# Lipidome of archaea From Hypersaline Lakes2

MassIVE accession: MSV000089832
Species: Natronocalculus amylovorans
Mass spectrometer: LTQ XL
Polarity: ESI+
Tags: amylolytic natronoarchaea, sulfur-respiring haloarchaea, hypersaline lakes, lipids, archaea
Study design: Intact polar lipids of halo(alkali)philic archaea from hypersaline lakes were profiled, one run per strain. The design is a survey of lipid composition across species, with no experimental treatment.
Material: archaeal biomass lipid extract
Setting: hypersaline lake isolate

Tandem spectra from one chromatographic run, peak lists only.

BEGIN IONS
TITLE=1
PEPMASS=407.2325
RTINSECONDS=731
362.300 32
361.208 259
360.127 999
END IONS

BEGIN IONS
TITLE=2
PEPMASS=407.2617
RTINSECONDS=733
362.207 39
361.134 247
360.144 999
END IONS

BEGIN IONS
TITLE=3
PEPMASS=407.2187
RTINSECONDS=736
362.178 43
361.189 285
360.155 999
END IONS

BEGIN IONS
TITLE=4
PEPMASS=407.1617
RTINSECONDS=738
362.230 33
361.101 264
360.145 999
END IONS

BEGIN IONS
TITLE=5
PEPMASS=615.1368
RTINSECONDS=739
571.219 142
527.097 239
508.985 55
448.064 214
446.934 924
420.807 56
403.100 99
377.051 305
359.021 189
334.176 219
333.135 999
323.067 78
315.105 99
309.076 54
264.933 85
254.932 110
235.138 166
221.133 61
191.080 67
176.920 109
174.980 62
133.082 199
END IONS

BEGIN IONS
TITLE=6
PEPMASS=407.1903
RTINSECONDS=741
362.192 30
361.160 244
360.134 999
END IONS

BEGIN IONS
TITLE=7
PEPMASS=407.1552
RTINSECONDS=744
362.300 34
361.162 258
360.131 999
END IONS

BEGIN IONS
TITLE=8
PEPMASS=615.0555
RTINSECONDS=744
571.181 292
528.134 86
527.253 259
448.090 183
447.077 836
420.892 124
403.033 109
378.219 88
377.121 309
359.114 220
334.160 172
333.077 999
322.946 127
315.198 88
279.052 93
265.003 82
254.923 179
252.996 74
235.042 145
220.943 74
177.087 106
133.009 287
END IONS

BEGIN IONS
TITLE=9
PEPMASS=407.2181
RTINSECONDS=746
362.234 31
361.132 237
360.161 999
END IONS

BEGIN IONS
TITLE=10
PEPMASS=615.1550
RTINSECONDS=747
596.861 64
572.138 83
571.184 162
528.166 70
527.133 171
448.060 168
446.938 611
403.136 69
376.947 279
358.970 147
334.162 188
333.171 999
323.117 80
278.913 90
265.007 95
255.081 110
235.029 108
221.042 162
209.025 65
177.041 168
174.969 89
133.115 179
END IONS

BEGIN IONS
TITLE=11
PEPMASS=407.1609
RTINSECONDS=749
362.167 34
361.225 256
360.143 999
END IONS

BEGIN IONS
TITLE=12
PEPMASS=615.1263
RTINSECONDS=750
596.614 97
571.146 272
528.151 71
527.104 177
508.892 68
448.125 200
447.061 764
420.884 87
378.062 84
377.004 195
359.056 167
334.153 243
333.080 999
322.958 106
279.096 73
255.164 151
235.094 163
221.061 120
177.077 148
175.116 66
165.044 70
133.064 141
END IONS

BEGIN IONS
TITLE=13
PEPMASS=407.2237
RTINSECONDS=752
362.134 37
361.150 258
360.174 999
END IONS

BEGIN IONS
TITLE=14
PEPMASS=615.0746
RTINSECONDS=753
596.926 102
571.240 158
527.180 209
509.113 79
448.048 138
446.908 747
420.791 80
377.095 205
359.125 208
334.179 236
333.151 999
323.075 127
315.118 64
289.082 60
279.062 76
265.017 87
255.139 98
253.006 59
235.042 184
221.074 73
176.994 139
133.088 199
END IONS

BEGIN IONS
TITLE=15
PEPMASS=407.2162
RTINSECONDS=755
362.290 29
361.191 237
360.151 999
END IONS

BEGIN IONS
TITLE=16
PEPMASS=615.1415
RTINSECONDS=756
572.238 66
571.147 151
528.133 54
527.251 156
448.068 90
447.051 536
420.995 74
403.016 65
377.060 195
359.094 171
334.199 168
333.063 999
323.019 94
309.034 54
278.970 58
264.852 76
255.081 126
235.058 109
221.023 106
176.982 140
165.177 61
133.024 169
END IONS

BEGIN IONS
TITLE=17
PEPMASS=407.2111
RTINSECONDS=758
362.270 34
361.153 268
360.173 999
END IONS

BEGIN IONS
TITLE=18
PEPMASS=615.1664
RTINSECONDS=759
571.106 190
527.198 207
448.103 124
446.994 643
420.839 70
403.128 59
376.992 199
359.071 152
334.188 198
333.137 999
323.065 110
315.063 86
309.093 52
279.067 50
264.862 94
255.059 121
252.991 52
235.109 154
221.035 72
177.020 157
165.146 75
133.073 187
END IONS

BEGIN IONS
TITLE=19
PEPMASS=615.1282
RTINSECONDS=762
596.872 68
571.190 210
528.113 70
527.162 237
448.068 166
447.048 769
420.980 108
403.175 93
378.210 74
377.022 271
358.989 229
334.215 186
333.116 999
323.048 77
315.153 90
278.984 69
264.979 103
254.970 133
235.053 154
220.997 112
176.957 206
133.076 170
END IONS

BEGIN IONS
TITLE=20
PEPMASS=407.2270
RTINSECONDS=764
362.246 42
361.125 253
360.126 999
END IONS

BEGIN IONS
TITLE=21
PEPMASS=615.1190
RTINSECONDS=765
572.181 61
571.038 130
528.136 70
527.246 217
448.059 187
447.080 779
420.789 76
377.058 257
359.030 153
334.072 233
333.033 999
323.031 152
315.158 77
279.050 80
265.000 112
255.038 144
235.019 187
220.929 124
177.105 185
174.996 64
164.993 62
133.121 198
END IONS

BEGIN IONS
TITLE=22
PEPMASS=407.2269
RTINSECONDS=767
407.229 44
362.163 32
361.197 224
360.210 999
END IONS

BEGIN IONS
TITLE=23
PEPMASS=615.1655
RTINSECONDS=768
596.763 53
571.192 192
528.211 57
527.159 216
448.113 104
447.066 629
421.014 104
377.014 176
359.008 201
334.282 224
333.080 999
322.985 99
315.115 60
289.268 55
278.934 58
264.925 108
255.071 101
235.041 154
221.095 108
177.087 157
175.000 65
133.046 190
END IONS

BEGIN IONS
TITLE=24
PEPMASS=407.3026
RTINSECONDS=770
362.240 46
361.165 285
360.106 999
END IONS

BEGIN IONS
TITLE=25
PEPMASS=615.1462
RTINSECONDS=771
596.998 85
571.109 210
527.132 203
508.870 73
448.098 145
447.015 674
421.009 92
403.052 91
377.096 237
359.108 228
334.246 244
333.063 999
323.001 98
289.159 62
279.029 78
265.110 102
255.031 109
235.008 164
220.939 108
177.058 160
175.040 62
133.047 181
END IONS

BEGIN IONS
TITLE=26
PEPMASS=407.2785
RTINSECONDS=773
362.194 27
361.221 230
360.229 999
END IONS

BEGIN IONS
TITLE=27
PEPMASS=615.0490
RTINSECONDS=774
596.844 82
571.171 165
527.108 249
448.180 85
447.028 735
420.911 88
378.152 69
377.023 263
358.957 175
334.232 182
333.148 999
323.081 83
315.068 71
289.159 104
279.008 78
264.966 86
255.069 138
235.125 166
221.153 107
177.056 166
175.122 75
133.055 185
END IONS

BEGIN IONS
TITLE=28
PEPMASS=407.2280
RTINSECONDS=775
362.188 27
361.203 224
360.199 999
END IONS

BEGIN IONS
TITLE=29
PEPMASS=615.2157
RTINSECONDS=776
596.936 81
571.167 193
528.154 81
527.097 265
448.093 182
447.048 765
420.868 89
378.250 69
377.023 262
359.014 214
334.118 279
333.137 999
323.009 148
315.077 88
309.021 72
265.015 91
255.135 161
252.959 70
235.000 137
177.017 232
175.108 79
133.112 181
END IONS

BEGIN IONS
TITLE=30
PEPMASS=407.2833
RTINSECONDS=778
362.162 41
361.207 235
360.170 999
END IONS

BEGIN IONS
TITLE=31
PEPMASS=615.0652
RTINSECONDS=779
596.785 70
571.174 160
527.073 218
448.130 132
447.007 775
420.947 86
403.057 84
377.006 244
359.060 232
334.144 198
333.129 999
322.997 100
315.135 70
309.108 77
264.901 93
254.977 180
235.053 133
221.008 107
177.008 137
175.035 72
165.063 76
133.080 179
END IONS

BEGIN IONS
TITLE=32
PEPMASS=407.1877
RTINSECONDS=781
362.189 30
361.218 258
360.162 999
END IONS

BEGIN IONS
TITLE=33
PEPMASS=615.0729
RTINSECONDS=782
572.184 67
571.167 198
527.133 220
448.201 142
447.006 713
421.038 74
403.126 75
378.201 58
376.994 199
358.996 160
334.181 195
333.135 999
322.980 124
309.125 66
279.023 76
264.850 72
255.043 157
235.074 144
221.133 110
177.016 184
175.106 84
133.104 161
END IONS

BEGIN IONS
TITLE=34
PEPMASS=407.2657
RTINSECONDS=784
362.147 31
361.201 250
360.217 999
END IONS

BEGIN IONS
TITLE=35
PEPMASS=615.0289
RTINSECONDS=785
571.062 198
527.163 176
508.877 58
448.146 147
447.036 631
420.895 76
403.074 81
377.074 185
359.066 167
334.227 204
333.099 999
322.999 108
315.090 70
279.127 65
265.004 98
255.007 172
252.988 58
235.081 163
221.022 98
177.166 185
174.970 63
133.096 172
END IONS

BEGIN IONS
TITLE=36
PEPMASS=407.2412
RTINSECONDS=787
362.156 31
361.205 270
360.135 999
END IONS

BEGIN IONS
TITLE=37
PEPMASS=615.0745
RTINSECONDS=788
597.049 57
571.131 151
527.136 180
447.999 109
447.011 611
420.860 86
403.021 55
377.039 220
359.051 164
334.167 227
333.121 999
323.051 105
315.018 68
279.135 61
265.026 76
254.965 146
252.927 59
234.991 138
220.888 89
177.046 178
164.937 65
133.024 165
END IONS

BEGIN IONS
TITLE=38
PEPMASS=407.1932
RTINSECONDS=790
407.189 44
362.256 38
361.162 255
360.156 999
END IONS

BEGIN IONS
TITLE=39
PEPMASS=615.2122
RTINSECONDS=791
597.013 70
571.041 139
528.208 75
527.033 202
448.173 122
447.030 598
420.919 59
403.118 86
378.167 70
377.119 265
359.073 208
334.224 200
333.178 999
323.030 77
315.243 67
279.007 60
265.046 98
255.038 118
235.036 136
221.083 64
176.986 145
133.061 163
END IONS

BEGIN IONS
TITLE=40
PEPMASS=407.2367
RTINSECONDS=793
362.212 31
361.167 247
360.139 999
END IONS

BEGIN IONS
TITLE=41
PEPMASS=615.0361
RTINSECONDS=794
572.222 81
571.042 167
527.145 227
508.921 67
448.087 157
447.029 829
421.012 67
377.126 254
359.155 248
334.158 261
333.128 999
322.979 108
315.057 103
279.103 71
264.998 154
255.076 143
252.956 79
234.982 144
221.000 96
177.114 185
175.086 68
132.981 122
END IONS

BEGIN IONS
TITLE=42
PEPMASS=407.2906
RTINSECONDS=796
362.197 34
361.191 259
360.198 999
END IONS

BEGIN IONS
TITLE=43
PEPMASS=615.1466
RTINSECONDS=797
571.199 194
527.090 197
509.004 83
448.113 163
446.999 752
403.182 88
378.133 66
377.065 250
359.105 176
334.177 223
333.169 999
323.091 145
315.192 64
289.219 64
279.069 74
264.970 120
255.096 140
252.970 71
235.150 196
221.089 116
177.111 170
133.102 175
END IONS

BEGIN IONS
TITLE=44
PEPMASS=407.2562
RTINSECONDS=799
362.239 30
361.131 218
360.202 999
END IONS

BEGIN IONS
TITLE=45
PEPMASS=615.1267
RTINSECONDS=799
596.925 63
571.093 143
528.237 69
527.140 228
448.107 153
446.983 531
421.014 78
403.100 84
378.176 98
377.070 236
359.103 165
334.170 202
333.142 999
323.060 113
279.049 61
265.084 106
255.140 124
235.115 153
220.996 74
176.917 116
165.122 71
133.105 162
END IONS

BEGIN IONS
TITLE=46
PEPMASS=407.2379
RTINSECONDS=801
362.211 28
361.189 247
360.156 999
END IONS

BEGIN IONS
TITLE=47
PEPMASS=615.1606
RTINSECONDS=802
571.117 166
527.209 227
509.067 53
448.077 202
447.044 666
420.805 85
403.031 86
377.068 263
359.081 152
334.195 198
333.113 999
322.993 117
308.991 58
279.072 60
264.972 107
254.984 181
253.059 66
235.007 149
220.953 94
177.127 180
175.044 77
133.052 182
END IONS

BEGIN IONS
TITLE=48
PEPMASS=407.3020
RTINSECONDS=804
362.254 25
361.222 234
360.196 999
END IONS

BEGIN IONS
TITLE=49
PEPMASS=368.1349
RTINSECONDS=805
351.156 791
350.288 901
333.218 999
315.273 334
249.151 86
245.046 54
235.212 89
233.090 62
223.148 74
221.063 112
207.150 104
195.009 72
193.102 57
189.041 61
179.056 100
167.004 55
165.127 62
148.975 68
147.048 52
124.994 75
111.137 197
97.129 135
END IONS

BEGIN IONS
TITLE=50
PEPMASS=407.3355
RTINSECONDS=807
362.195 35
361.130 265
360.140 999
END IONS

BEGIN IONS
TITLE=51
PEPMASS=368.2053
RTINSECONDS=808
366.184 65
351.170 999
350.252 852
333.198 862
315.237 280
277.237 53
263.130 59
251.043 85
249.119 83
237.174 55
235.158 106
221.071 114
217.140 52
195.185 53
193.005 65
189.197 77
179.101 79
175.164 58
165.102 78
139.181 67
125.039 71
111.148 112
END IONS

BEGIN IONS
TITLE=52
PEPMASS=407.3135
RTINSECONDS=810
362.208 29
361.192 268
360.151 999
END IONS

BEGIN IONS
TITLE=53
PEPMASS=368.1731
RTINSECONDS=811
366.289 59
352.224 72
351.101 728
350.173 999
333.120 599
315.175 215
277.015 45
249.140 82
245.292 44
235.126 54
233.188 45
221.083 73
217.105 69
207.061 72
203.072 47
193.071 85
189.039 44
165.119 75
163.147 83
136.999 57
123.068 44
109.132 75
END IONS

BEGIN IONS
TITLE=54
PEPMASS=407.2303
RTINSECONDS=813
362.248 35
361.107 298
360.156 999
END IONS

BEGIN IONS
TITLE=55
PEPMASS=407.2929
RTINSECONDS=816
362.234 45
361.186 271
360.084 999
END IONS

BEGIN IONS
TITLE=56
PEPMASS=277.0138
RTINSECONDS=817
275.301 65
259.145 103
216.923 999
205.153 27
199.066 49
152.163 24
END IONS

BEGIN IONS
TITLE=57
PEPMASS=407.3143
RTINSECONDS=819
362.177 31
361.145 301
360.167 999
END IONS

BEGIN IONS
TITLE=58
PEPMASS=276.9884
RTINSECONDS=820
259.128 89
230.147 89
219.010 21
216.983 999
208.892 35
206.151 47
179.112 48
162.921 131
111.041 37
END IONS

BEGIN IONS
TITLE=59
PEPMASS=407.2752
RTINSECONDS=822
362.282 40
361.171 286
360.158 999
END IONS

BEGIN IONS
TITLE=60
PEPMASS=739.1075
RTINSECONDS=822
737.430 104
736.721 23
722.312 84
721.235 187
720.162 122
719.208 54
704.194 38
703.192 65
685.219 27
681.292 61
664.315 30
645.308 30
579.032 51
527.253 29
441.255 23
385.259 23
384.008 999
373.969 21
356.198 464
354.375 61
338.280 363
310.130 248
END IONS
